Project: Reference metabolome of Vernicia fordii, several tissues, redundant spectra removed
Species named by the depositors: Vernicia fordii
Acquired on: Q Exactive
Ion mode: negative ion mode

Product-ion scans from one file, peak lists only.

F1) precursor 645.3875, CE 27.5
59.0126:121 | 61.9872:76 | 71.0127:182 | 83.0492:305 | 85.0285:110 | 101.0235:140 | 113.0236:70 | 127.0394:999 | 139.0759:352 | 165.0553:213 | 517.3397:216 | 601.3973:675 | 602.4001:112 | 645.3880:489

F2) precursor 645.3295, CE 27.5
57.0334:56 | 109.0286:76 | 125.0237:268 | 137.0238:199 | 145.0289:71 | 149.0239:44 | 203.0712:51 | 245.0822:71 | 271.0620:165 | 289.0725:398 | 373.2602:999 | 374.2639:107 | 495.2976:89 | 645.3304:100

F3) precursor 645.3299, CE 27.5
57.0334:53 | 109.0286:73 | 123.0445:50 | 125.0237:285 | 137.0237:205 | 145.0289:75 | 203.0713:66 | 245.0824:79 | 271.0620:173 | 289.0726:366 | 373.2603:999 | 374.2636:102 | 495.2974:83 | 645.3312:111

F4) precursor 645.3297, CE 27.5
57.0334:59 | 109.0286:77 | 123.0444:52 | 125.0237:303 | 137.0238:253 | 145.0291:71 | 165.0187:56 | 203.0714:65 | 245.0820:69 | 271.0620:180 | 289.0726:373 | 373.2603:999 | 374.2641:103 | 495.2980:92

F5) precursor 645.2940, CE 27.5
61.9872:98 | 109.0287:123 | 122.0368:97 | 125.0237:229 | 137.0238:490 | 165.0189:549 | 179.0343:76 | 203.0715:93 | 205.0505:82 | 271.0616:113 | 289.0724:267 | 373.2601:598 | 493.2462:149 | 645.2917:999

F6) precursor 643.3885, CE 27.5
117.0339:55 | 119.0495:999 | 120.0527:41 | 145.0289:291 | 197.1182:282 | 209.1183:337 | 227.1291:57 | 253.0936:31 | 373.2253:58 | 399.2048:47 | 497.3520:38 | 523.3303:400 | 524.3331:75 | 643.3873:452

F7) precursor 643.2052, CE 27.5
71.0127:60 | 107.0130:84 | 117.0338:219 | 123.0080:90 | 125.0237:602 | 145.0289:490 | 168.0060:125 | 169.0138:865 | 211.0247:469 | 271.0464:446 | 313.0569:152 | 479.1567:181 | 497.1680:255 | 643.2036:999

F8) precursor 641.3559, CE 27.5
183.1389:61 | 211.1339:999 | 212.1373:61 | 253.0933:37 | 447.2247:54

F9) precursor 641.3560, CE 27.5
183.1388:63 | 211.1339:999 | 212.1373:54 | 253.0934:43 | 447.2245:56

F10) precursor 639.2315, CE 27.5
59.0126:40 | 61.9871:43 | 107.0129:69 | 123.0081:105 | 125.0237:345 | 139.0030:39 | 151.0029:68 | 168.0059:51 | 169.0138:403 | 209.1181:51 | 211.1341:71 | 469.2099:65 | 487.2202:141 | 639.2316:999

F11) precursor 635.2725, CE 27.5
59.0126:188 | 61.9872:132 | 71.0127:150 | 107.0129:199 | 111.0079:142 | 123.0080:666 | 125.0237:819 | 139.0030:228 | 140.0110:225 | 151.0031:303 | 168.0061:365 | 169.0138:999 | 177.0396:107 | 211.0249:188

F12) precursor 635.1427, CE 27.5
96.9592:326 | 109.0287:208 | 123.0444:159 | 125.0237:669 | 134.0367:127 | 137.0238:203 | 151.0396:163 | 169.0137:405 | 245.0822:154 | 289.0726:524 | 465.1202:281 | 483.1308:999 | 484.1337:140 | 635.1505:203
